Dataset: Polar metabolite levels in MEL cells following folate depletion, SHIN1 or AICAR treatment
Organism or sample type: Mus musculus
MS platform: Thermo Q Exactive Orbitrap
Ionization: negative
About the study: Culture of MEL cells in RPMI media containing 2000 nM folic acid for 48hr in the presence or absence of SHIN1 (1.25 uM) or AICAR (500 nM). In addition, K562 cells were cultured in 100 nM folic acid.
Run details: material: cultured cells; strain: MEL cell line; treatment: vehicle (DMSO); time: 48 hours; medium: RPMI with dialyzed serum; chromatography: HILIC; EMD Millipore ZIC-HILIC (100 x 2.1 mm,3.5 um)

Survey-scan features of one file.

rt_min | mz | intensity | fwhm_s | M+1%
4.67 | 361.039 | 4.1e5 | 20 | -
4.67 | 329.012 | 4.0e5 | 13 | -
4.67 | 313.037 | 3.5e5 | 14 | -
4.67 | 117.014 | 3.4e5 | 14 | -
4.67 | 480.992 | 2.8e5 | 10 | -
4.67 | 677.045 | 2.6e5 | 18 | -
4.67 | 513.018 | 2.4e5 | 10 | -
4.67 | 132.012 | 2.3e5 | 16 | -
4.67 | 307.030 | 2.2e5 | 30 | -
4.67 | 377.033 | 1.9e5 | 11 | -
4.67 | 158.046 | 1.7e5 | 16 | -
4.67 | 158.009 | 1.2e5 | 54 | -
4.67 | 247.062 | 1.1e5 | 13 | -
4.67 | 231.031 | 1.1e5 | 9 | -
4.67 | 160.061 | 1.1e5 | 44 | -
4.69 | 433.023 | 7.8e5 | 16 | 20
4.69 | 221.020 | 2.8e5 | 10 | -
4.69 | 364.088 | 2.5e5 | 9 | -
4.69 | 446.075 | 1.8e5 | 24 | -
4.69 | 267.035 | 1.4e5 | 10 | -
4.69 | 261.025 | 1.3e5 | 31 | -
4.69 | 89.001 | 1.2e5 | 9 | -
4.69 | 234.007 | 1.1e5 | 26 | -
4.69 | 234.061 | 1.1e5 | 18 | -
4.69 | 181.062 | 1.0e5 | 24 | -
4.69 | 91.720 | 8.4e4 | 33 | -
4.69 | 116.985 | 8.4e4 | 10 | -
4.69 | 321.082 | 7.4e4 | 33 | -
4.72 | 333.027 | 3.3e5 | 37 | -
4.72 | 290.056 | 3.2e5 | 16 | -
4.72 | 271.057 | 2.7e5 | 48 | -
4.72 | 171.030 | 2.6e5 | 18 | -
4.72 | 182.994 | 2.4e5 | 9 | -
4.72 | 132.030 | 2.2e5 | 17 | -
4.72 | 199.072 | 2.2e5 | 23 | -
4.72 | 330.015 | 2.2e5 | 13 | -
4.72 | 131.035 | 1.2e5 | 18 | -
4.72 | 338.036 | 1.1e5 | 17 | -
4.72 | 388.020 | 8.4e4 | 11 | -
4.72 | 143.107 | 7.6e4 | 96 | -
4.74 | 210.986 | 7.3e5 | 27 | -
4.74 | 152.980 | 4.9e5 | 37 | -
4.74 | 210.040 | 4.3e5 | 13 | -
4.74 | 481.023 | 4.2e5 | 24 | 22
4.74 | 498.109 | 4.1e5 | 26 | 20
4.74 | 509.077 | 3.8e5 | 18 | -
4.74 | 172.025 | 3.8e5 | 43 | -
4.74 | 112.971 | 3.3e5 | 13 | -
4.74 | 389.016 | 2.6e5 | 18 | -
4.74 | 477.051 | 2.4e5 | 20 | -
4.74 | 243.050 | 2.2e5 | 16 | -
4.74 | 276.072 | 1.8e5 | 64 | -
4.74 | 418.031 | 1.8e5 | 16 | -
4.74 | 306.087 | 1.7e5 | 21 | -
4.74 | 194.042 | 1.5e5 | 26 | -
4.74 | 347.062 | 1.4e5 | 18 | -
4.74 | 166.051 | 1.3e5 | 18 | -
4.74 | 292.056 | 1.2e5 | 20 | -
4.74 | 96.969 | 1.2e5 | 60 | -
4.74 | 259.026 | 1.2e5 | 10 | -
4.74 | 517.063 | 1.0e5 | 18 | -
4.74 | 163.051 | 1.0e5 | 16 | -
4.74 | 315.083 | 1.0e5 | 16 | -
4.74 | 184.061 | 8.9e4 | 44 | -
4.74 | 400.997 | 8.8e4 | 10 | -
4.76 | 182.990 | 7.6e5 | 40 | -
4.76 | 73.029 | 6.2e5 | 21 | -
4.76 | 709.071 | 3.5e5 | 40 | -
4.76 | 432.118 | 3.3e5 | 26 | -
4.76 | 407.063 | 3.0e5 | 11 | -
4.76 | 435.058 | 2.8e5 | 19 | -
4.76 | 477.069 | 2.7e5 | 31 | -
4.76 | 104.035 | 2.6e5 | 17 | -
4.76 | 567.090 | 2.6e5 | 20 | -
4.76 | 481.063 | 2.6e5 | 21 | -
4.76 | 320.955 | 2.5e5 | 47 | -
4.76 | 378.072 | 2.2e5 | 17 | -
4.76 | 377.053 | 2.1e5 | 36 | -
4.76 | 454.061 | 1.7e5 | 20 | -
4.76 | 407.027 | 1.6e5 | 10 | -
4.76 | 169.014 | 1.4e5 | 18 | -
4.76 | 212.020 | 1.3e5 | 10 | -
4.76 | 275.058 | 1.2e5 | 20 | -
4.76 | 154.087 | 1.0e5 | 55 | -
4.76 | 168.954 | 9.7e4 | 23 | -
4.76 | 198.004 | 9.7e4 | 20 | -
4.76 | 317.051 | 9.4e4 | 54 | -
4.79 | 336.065 | 4.1e5 | 27 | -
4.79 | 333.013 | 2.5e5 | 13 | -
4.79 | 113.024 | 1.8e5 | 46 | -
4.79 | 96.993 | 1.5e5 | 20 | -
4.79 | 472.094 | 1.4e5 | 23 | -
4.79 | 227.019 | 1.2e5 | 21 | -
4.79 | 217.052 | 1.1e5 | 19 | -
4.79 | 243.080 | 9.6e4 | 23 | -
4.81 | 379.068 | 7.1e5 | 20 | 17
4.81 | 307.084 | 6.6e5 | 18 | -
4.81 | 172.001 | 1.9e5 | 21 | -
4.81 | 191.039 | 1.9e5 | 27 | -
4.81 | 174.012 | 1.5e5 | 24 | -
4.81 | 117.054 | 9.4e4 | 13 | -
4.81 | 116.986 | 9.2e4 | 20 | -
4.81 | 244.022 | 7.8e4 | 9 | -
4.81 | 925.100 | 7.3e4 | 14 | -
4.83 | 174.040 | 6.1e5 | 36 | -
4.83 | 218.030 | 5.7e5 | 29 | -
4.83 | 112.004 | 4.3e5 | 26 | -
4.83 | 83.014 | 4.0e5 | 19 | -
4.83 | 89.028 | 3.1e5 | 20 | -
4.83 | 345.027 | 2.5e5 | 20 | -
4.83 | 440.068 | 2.5e5 | 23 | -
4.83 | 473.035 | 2.4e5 | 27 | -
4.83 | 422.046 | 1.5e5 | 28 | -
4.83 | 89.002 | 1.4e5 | 16 | -
4.83 | 121.040 | 1.3e5 | 50 | -
4.83 | 318.082 | 1.2e5 | 10 | -
4.83 | 227.067 | 8.3e4 | 34 | -
4.83 | 344.062 | 7.6e4 | 42 | -
4.83 | 263.046 | 6.4e4 | 11 | -
4.86 | 204.051 | 9.0e5 | 29 | 11
4.86 | 303.035 | 9.4e4 | 43 | -
4.86 | 198.965 | 8.8e4 | 46 | -
4.86 | 420.059 | 8.0e4 | 23 | -
4.88 | 260.046 | 7.3e5 | 20 | -
4.88 | 479.083 | 5.0e5 | 20 | -
4.88 | 390.036 | 2.5e5 | 14 | -
4.88 | 383.046 | 1.8e5 | 31 | -
4.88 | 381.031 | 9.3e4 | 38 | -
4.88 | 238.127 | 8.9e4 | 62 | -
4.91 | 173.095 | 6.3e5 | 16 | -
4.91 | 325.004 | 2.2e5 | 30 | -
4.91 | 467.051 | 2.1e5 | 28 | -
4.91 | 133.041 | 2.1e5 | 17 | -
4.91 | 476.072 | 7.4e4 | 21 | -
4.91 | 115.076 | 6.6e4 | 11 | -
4.93 | 114.019 | 6.8e5 | 40 | -
4.93 | 111.008 | 2.8e5 | 21 | -
4.93 | 333.046 | 2.5e5 | 29 | -
4.93 | 549.089 | 1.7e5 | 20 | -
4.93 | 411.067 | 1.4e5 | 21 | -
4.93 | 139.051 | 1.1e5 | 51 | -
4.93 | 252.022 | 1.0e5 | 24 | -
4.93 | 74.025 | 9.3e4 | 65 | -
4.93 | 337.066 | 8.9e4 | 20 | -
4.93 | 256.236 | 8.3e4 | 16 | -
4.93 | 448.054 | 7.8e4 | 10 | -
4.93 | 535.074 | 7.7e4 | 16 | -
4.93 | 360.057 | 6.4e4 | 36 | -
4.93 | 806.594 | 6.3e4 | 50 | -
4.95 | 164.071 | 5.7e5 | 17 | 12
4.95 | 392.064 | 3.6e5 | 20 | -
4.95 | 420.046 | 2.3e5 | 20 | -
4.95 | 409.042 | 1.7e5 | 20 | -
4.95 | 156.075 | 1.6e5 | 16 | -
4.95 | 391.068 | 1.6e5 | 27 | -
4.95 | 227.201 | 8.1e4 | 69 | -
4.95 | 494.076 | 8.1e4 | 19 | -
4.95 | 351.056 | 7.8e4 | 42 | -
4.95 | 221.054 | 7.5e4 | 23 | -
4.95 | 412.072 | 6.9e4 | 24 | -
4.95 | 82.030 | 6.7e4 | 66 | -
4.98 | 393.048 | 3.9e5 | 24 | -
4.98 | 172.958 | 3.5e5 | 7 | -
4.98 | 262.045 | 3.4e5 | 37 | -
4.98 | 319.067 | 3.2e5 | 24 | -
4.98 | 165.019 | 2.8e5 | 79 | -
4.98 | 365.053 | 2.6e5 | 20 | -
4.98 | 119.035 | 2.1e5 | 49 | -
4.98 | 127.999 | 1.7e5 | 31 | -
4.98 | 379.032 | 1.7e5 | 6 | -
4.98 | 247.026 | 1.6e5 | 21 | -
4.98 | 546.090 | 1.4e5 | 30 | -
4.98 | 392.036 | 1.3e5 | 17 | -
4.98 | 175.041 | 1.3e5 | 16 | -
4.98 | 321.027 | 1.1e5 | 24 | -
4.98 | 482.083 | 1.1e5 | 26 | -
4.98 | 392.051 | 1.1e5 | 27 | -
4.98 | 154.014 | 8.7e4 | 68 | -
4.98 | 375.037 | 8.1e4 | 13 | -
4.98 | 361.058 | 8.0e4 | 9 | -
4.98 | 171.139 | 6.3e4 | 55 | -
4.98 | 156.002 | 6.2e4 | 45 | -
5.00 | 214.035 | 4.1e5 | 49 | -
5.00 | 253.019 | 2.8e5 | 30 | -
5.00 | 395.046 | 2.6e5 | 24 | -
5.00 | 273.072 | 2.2e5 | 52 | -
5.00 | 458.074 | 1.1e5 | 20 | -
5.00 | 301.067 | 1.1e5 | 64 | -
5.00 | 112.040 | 1.1e5 | 69 | -
5.00 | 291.035 | 1.0e5 | 70 | -
5.00 | 336.327 | 9.5e4 | 24 | -
5.00 | 139.999 | 9.1e4 | 40 | -
5.00 | 116.051 | 8.1e4 | 46 | -
5.00 | 325.184 | 7.6e4 | 26 | -
5.00 | 490.100 | 7.6e4 | 14 | -
5.00 | 154.947 | 6.9e4 | 13 | -
5.00 | 402.068 | 6.1e4 | 27 | -
5.00 | 313.067 | 6.0e4 | 55 | -
5.00 | 541.104 | 6.0e4 | 19 | -
5.02 | 376.069 | 1.4e5 | 34 | -
5.02 | 139.015 | 1.1e5 | 24 | -
5.02 | 258.025 | 6.2e4 | 27 | -
5.02 | 368.055 | 6.1e4 | 19 | -
5.05 | 305.051 | 2.0e5 | 39 | -
5.05 | 260.040 | 1.7e5 | 43 | -
5.05 | 268.046 | 7.5e4 | 37 | -
5.05 | 101.061 | 7.0e4 | 78 | -
5.07 | 311.088 | 2.5e5 | 23 | -
5.07 | 116.983 | 8.6e4 | 70 | -
5.07 | 350.061 | 6.4e4 | 10 | -
5.10 | 249.025 | 1.8e5 | 27 | -
5.10 | 252.110 | 1.5e5 | 22 | -
5.10 | 348.062 | 1.1e5 | 13 | -
5.12 | 367.052 | 4.5e5 | 29 | -
5.12 | 96.977 | 2.3e5 | 79 | -
5.12 | 454.083 | 1.4e5 | 16 | -
5.12 | 257.041 | 1.1e5 | 26 | -
5.12 | 263.088 | 1.1e5 | 20 | -
5.12 | 304.991 | 9.3e4 | 19 | -
5.14 | 349.058 | 4.6e5 | 19 | -
5.14 | 463.089 | 3.0e5 | 19 | 18
5.14 | 401.057 | 2.3e5 | 26 | -
5.14 | 319.077 | 6.1e4 | 40 | -
5.17 | 88.988 | 4.9e5 | 6 | -
5.17 | 277.073 | 1.1e5 | 22 | -
5.17 | 217.016 | 1.1e5 | 13 | -
5.17 | 259.009 | 1.0e5 | 46 | -
5.17 | 341.099 | 8.1e4 | 19 | -
5.17 | 267.120 | 6.2e4 | 19 | -
5.19 | 378.084 | 5.6e5 | 26 | 16
5.19 | 151.051 | 4.8e5 | 19 | 9
5.19 | 95.980 | 3.2e5 | 75 | -
5.19 | 88.040 | 2.0e5 | 49 | -
5.19 | 203.039 | 1.0e5 | 46 | -
5.22 | 82.954 | 5.2e5 | 20 | -
5.22 | 239.067 | 3.5e5 | 49 | -
5.22 | 229.046 | 3.3e5 | 42 | -
5.22 | 136.028 | 2.9e5 | 16 | -
5.22 | 429.078 | 2.4e5 | 42 | -
5.22 | 84.951 | 1.9e5 | 20 | -
5.22 | 377.088 | 1.6e5 | 26 | -
5.22 | 179.056 | 1.6e5 | 158 | -
5.22 | 131.046 | 1.5e5 | 14 | -
5.22 | 106.022 | 1.4e5 | 52 | -
5.22 | 263.057 | 1.3e5 | 20 | -
5.22 | 279.052 | 1.1e5 | 22 | -
5.22 | 405.096 | 9.9e4 | 32 | -
5.22 | 140.046 | 8.4e4 | 13 | -
5.22 | 462.093 | 7.7e4 | 19 | -
5.22 | 181.050 | 7.6e4 | 32 | -
5.22 | 223.008 | 7.4e4 | 16 | -
5.22 | 363.104 | 7.3e4 | 75 | -
5.22 | 113.035 | 7.2e4 | 36 | -
5.22 | 240.012 | 6.8e4 | 29 | -
5.24 | 130.051 | 6.6e5 | 45 | 8
5.24 | 244.046 | 3.9e5 | 46 | -
5.24 | 123.020 | 2.8e5 | 20 | -
5.24 | 157.014 | 1.5e5 | 37 | -
5.24 | 341.080 | 9.3e4 | 14 | -
5.24 | 288.007 | 6.9e4 | 52 | -
5.24 | 197.009 | 6.1e4 | 36 | -
5.26 | 170.009 | 6.7e4 | 63 | -
5.26 | 210.001 | 6.2e4 | 43 | -
5.29 | 98.025 | 6.1e5 | 49 | -
5.29 | 76.970 | 4.3e5 | 72 | -
5.29 | 290.051 | 1.4e5 | 39 | -
5.29 | 195.041 | 1.0e5 | 20 | -
5.29 | 91.040 | 9.1e4 | 16 | -
5.29 | 231.062 | 9.0e4 | 37 | -
5.29 | 116.928 | 8.6e4 | 103 | -
5.29 | 201.051 | 8.3e4 | 19 | -
5.29 | 362.072 | 7.3e4 | 81 | -
5.29 | 372.057 | 6.8e4 | 97 | -
5.29 | 226.083 | 6.0e4 | 17 | -
5.31 | 286.068 | 3.7e5 | 55 | -
5.31 | 322.078 | 3.3e5 | 58 | -
5.31 | 230.030 | 2.1e5 | 45 | -
5.31 | 84.045 | 1.5e5 | 52 | -
5.31 | 140.035 | 1.5e5 | 48 | -
5.31 | 229.035 | 9.2e4 | 62 | -
5.31 | 264.072 | 8.8e4 | 56 | -
5.31 | 214.083 | 8.7e4 | 49 | -
5.31 | 103.040 | 8.5e4 | 55 | -
5.31 | 215.056 | 7.9e4 | 27 | -
5.31 | 181.014 | 7.3e4 | 56 | -
5.31 | 430.082 | 6.6e4 | 23 | -
5.31 | 315.083 | 5.9e4 | 40 | -
5.31 | 374.092 | 5.9e4 | 30 | -
5.34 | 272.041 | 1.4e5 | 79 | -
5.34 | 212.056 | 1.0e5 | 71 | -
5.36 | 245.077 | 4.5e5 | 20 | 13
5.36 | 283.057 | 1.4e5 | 35 | -
5.36 | 123.902 | 7.8e4 | 94 | -
5.36 | 175.048 | 7.3e4 | 16 | -
5.36 | 287.057 | 6.8e4 | 14 | -
5.36 | 350.073 | 6.5e4 | 36 | -
5.38 | 166.054 | 8.2e5 | 101 | -
5.38 | 217.052 | 7.8e5 | 6 | -
5.38 | 275.057 | 3.6e5 | 7 | -
5.38 | 305.032 | 3.1e5 | 69 | -
5.38 | 230.067 | 2.7e5 | 43 | -
5.38 | 333.063 | 2.6e5 | 7 | -
5.38 | 116.035 | 2.5e5 | 75 | -
5.38 | 259.045 | 2.2e5 | 39 | -
5.38 | 170.046 | 2.1e5 | 59 | -
5.38 | 346.058 | 1.9e5 | 30 | -
5.38 | 305.068 | 1.9e5 | 12 | -
5.38 | 274.074 | 1.5e5 | 9 | -
5.38 | 182.046 | 1.4e5 | 23 | -
5.38 | 346.046 | 1.2e5 | 10 | -
5.38 | 125.024 | 1.1e5 | 23 | -
5.38 | 169.098 | 1.1e5 | 106 | -
5.38 | 390.084 | 1.1e5 | 6 | -
5.38 | 239.140 | 1.0e5 | 115 | -
5.38 | 124.040 | 8.8e4 | 39 | -
5.38 | 249.061 | 8.0e4 | 53 | -
5.38 | 144.975 | 7.9e4 | 86 | -
5.38 | 292.056 | 7.9e4 | 30 | -
5.38 | 317.032 | 7.4e4 | 23 | -
5.38 | 348.074 | 7.3e4 | 17 | -
5.38 | 297.072 | 7.1e4 | 49 | -
5.38 | 375.106 | 6.9e4 | 10 | -
5.38 | 361.058 | 6.6e4 | 10 | -
5.38 | 449.074 | 6.6e4 | 12 | -
5.38 | 290.068 | 6.4e4 | 19 | -
5.38 | 421.079 | 6.3e4 | 27 | -
5.38 | 96.985 | 6.1e4 | 59 | -
5.41 | 110.024 | 4.6e5 | 69 | -
5.41 | 288.041 | 4.5e5 | 14 | -
5.41 | 200.056 | 3.3e5 | 20 | -
5.41 | 406.079 | 2.6e5 | 16 | 15
5.41 | 153.067 | 2.5e5 | 17 | -
5.41 | 335.081 | 2.0e5 | 52 | -
5.41 | 160.061 | 1.8e5 | 75 | -
5.41 | 213.040 | 1.2e5 | 35 | -
5.41 | 491.084 | 1.1e5 | 13 | -
5.41 | 173.026 | 1.0e5 | 13 | -
5.41 | 187.072 | 9.1e4 | 24 | -
5.41 | 318.072 | 8.0e4 | 35 | -
5.41 | 376.051 | 7.6e4 | 30 | -
5.41 | 245.011 | 7.6e4 | 20 | -
5.41 | 236.077 | 7.5e4 | 55 | -
5.41 | 399.068 | 7.4e4 | 37 | -
5.41 | 279.035 | 6.1e4 | 45 | -
5.43 | 347.042 | 5.1e5 | 16 | 12
5.43 | 303.053 | 4.4e5 | 10 | -
5.43 | 144.006 | 3.4e5 | 118 | -
5.43 | 288.053 | 2.8e5 | 30 | -
5.43 | 373.089 | 2.4e5 | 76 | -
5.43 | 251.003 | 2.0e5 | 16 | -
5.43 | 302.068 | 1.4e5 | 16 | -
5.43 | 247.045 | 1.4e5 | 55 | -
5.43 | 103.999 | 1.3e5 | 84 | -
5.43 | 152.035 | 1.1e5 | 26 | -
5.43 | 211.024 | 9.6e4 | 46 | -
5.43 | 113.996 | 8.6e4 | 52 | -
5.43 | 375.038 | 6.9e4 | 14 | -
5.43 | 248.077 | 6.6e4 | 33 | -
5.43 | 265.056 | 6.5e4 | 55 | -
5.43 | 306.083 | 6.4e4 | 45 | -
5.46 | 99.020 | 1.0e5 | 20 | -
5.50 | 318.051 | 3.2e5 | 16 | -
5.50 | 245.047 | 2.9e5 | 14 | -
5.50 | 81.046 | 2.3e5 | 17 | -
5.50 | 246.061 | 1.6e5 | 80 | -
5.50 | 122.967 | 1.1e5 | 62 | -
5.53 | 318.063 | 3.5e5 | 35 | -
5.53 | 136.101 | 2.7e5 | 17 | -
5.53 | 294.993 | 2.5e5 | 58 | -
5.53 | 141.030 | 1.8e5 | 24 | -
5.53 | 270.025 | 1.6e5 | 36 | -
5.53 | 116.959 | 1.2e5 | 111 | -
5.53 | 163.015 | 1.1e5 | 14 | -
5.53 | 345.063 | 6.4e4 | 39 | -
5.55 | 293.051 | 4.9e5 | 59 | 12
5.55 | 256.046 | 3.0e5 | 61 | 16
5.55 | 225.051 | 2.7e5 | 19 | 14
5.55 | 185.056 | 2.0e5 | 59 | -
5.55 | 290.057 | 1.2e5 | 23 | -
5.55 | 388.052 | 9.6e4 | 56 | -
5.55 | 224.043 | 6.4e4 | 11 | -
5.58 | 157.062 | 1.2e5 | 17 | -
5.60 | 331.078 | 3.0e5 | 107 | 20
5.60 | 304.036 | 7.0e4 | 51 | -
5.60 | 193.071 | 6.5e4 | 14 | -
5.62 | 100.985 | 5.9e5 | 121 | -
5.62 | 88.988 | 5.3e5 | 6 | -
5.62 | 127.003 | 2.1e5 | 79 | -
5.62 | 242.030 | 9.3e4 | 46 | -
5.62 | 244.026 | 6.2e4 | 19 | -
5.65 | 183.041 | 1.1e5 | 52 | -
5.67 | 164.056 | 7.1e4 | 63 | -
5.67 | 293.997 | 6.6e4 | 63 | -
5.70 | 343.052 | 2.3e5 | 29 | -
5.70 | 104.035 | 2.1e5 | 16 | -
5.72 | 158.993 | 9.4e4 | 63 | -
5.72 | 313.041 | 7.6e4 | 39 | -
5.72 | 276.053 | 6.2e4 | 14 | -
5.75 | 88.004 | 5.7e5 | 69 | -
5.75 | 231.031 | 5.3e5 | 27 | -
